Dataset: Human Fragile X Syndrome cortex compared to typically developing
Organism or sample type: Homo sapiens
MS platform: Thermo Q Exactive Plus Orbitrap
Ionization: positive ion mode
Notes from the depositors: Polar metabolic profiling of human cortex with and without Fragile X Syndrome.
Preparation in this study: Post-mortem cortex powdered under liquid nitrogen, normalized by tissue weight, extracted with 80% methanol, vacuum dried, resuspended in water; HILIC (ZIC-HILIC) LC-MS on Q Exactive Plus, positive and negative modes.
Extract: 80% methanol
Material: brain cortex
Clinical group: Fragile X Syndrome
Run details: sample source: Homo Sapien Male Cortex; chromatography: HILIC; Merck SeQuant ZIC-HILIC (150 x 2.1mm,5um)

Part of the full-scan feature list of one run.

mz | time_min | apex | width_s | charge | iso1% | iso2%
104.107 | 8.33 | 9.1e6 | 7 | - | - | -
86.097 | 8.33 | 4.3e6 | 6 | - | - | -
111.092 | 8.33 | 2.6e6 | 6 | - | - | -
126.022 | 8.33 | 2.1e6 | 6 | - | - | -
154.059 | 8.33 | 2.1e6 | 14 | - | - | -
158.096 | 8.33 | 1.7e6 | 6 | - | - | -
132.095 | 8.33 | 1.3e6 | 27 | - | - | -
132.098 | 8.33 | 9.7e5 | 26 | - | - | -
132.102 | 8.33 | 8.3e5 | 150 | - | - | -
249.155 | 8.33 | 7.2e5 | 33 | - | - | -
169.058 | 8.36 | 1.7e6 | 13 | - | - | -
343.164 | 8.36 | 1.1e6 | 13 | - | - | -
132.029 | 8.36 | 1.1e6 | 16 | - | - | -
132.127 | 8.36 | 9.9e5 | 9 | - | - | -
83.061 | 8.38 | 2.3e6 | 16 | - | - | -
132.055 | 8.38 | 1.1e6 | 24 | - | - | -
129.066 | 8.40 | 1.8e7 | 14 | 1 | 5 | -
114.066 | 8.40 | 1.2e7 | 11 | - | - | -
230.096 | 8.40 | 3.0e6 | 14 | 1 | 12 | -
133.060 | 8.43 | 1.1e6 | 7 | - | - | -
147.076 | 8.45 | 1.8e8 | 16 | 1 | 5 | 1
130.050 | 8.45 | 1.6e8 | 16 | 1 | 0 | -
84.045 | 8.45 | 3.7e7 | 11 | 1 | 5 | -
131.053 | 8.45 | 8.7e6 | 14 | - | - | -
101.071 | 8.45 | 4.2e6 | 14 | - | - | -
261.144 | 8.45 | 2.1e6 | 17 | 1 | 16 | -
148.073 | 8.45 | 1.5e6 | 14 | - | - | -
666.131 | 8.45 | 7.6e5 | 20 | - | - | -
104.071 | 8.50 | 2.3e7 | 6 | - | - | -
146.092 | 8.50 | 4.6e6 | 11 | 1 | 12 | -
147.072 | 8.50 | 1.1e6 | 9 | - | - | -
84.045 | 8.52 | 3.2e7 | 9 | - | - | -
126.022 | 8.52 | 1.7e7 | 14 | 1 | 2 | 5
256.093 | 8.54 | 1.0e7 | 20 | 1 | 13 | -
190.071 | 8.54 | 5.2e6 | 17 | 1 | 7 | -
88.076 | 8.54 | 2.7e6 | 25 | 1 | 6 | -
134.045 | 8.54 | 2.5e6 | 6 | - | - | -
172.060 | 8.54 | 1.4e6 | 20 | - | - | -
86.061 | 8.57 | 1.8e7 | 6 | - | - | -
130.053 | 8.57 | 2.0e6 | 6 | - | - | -
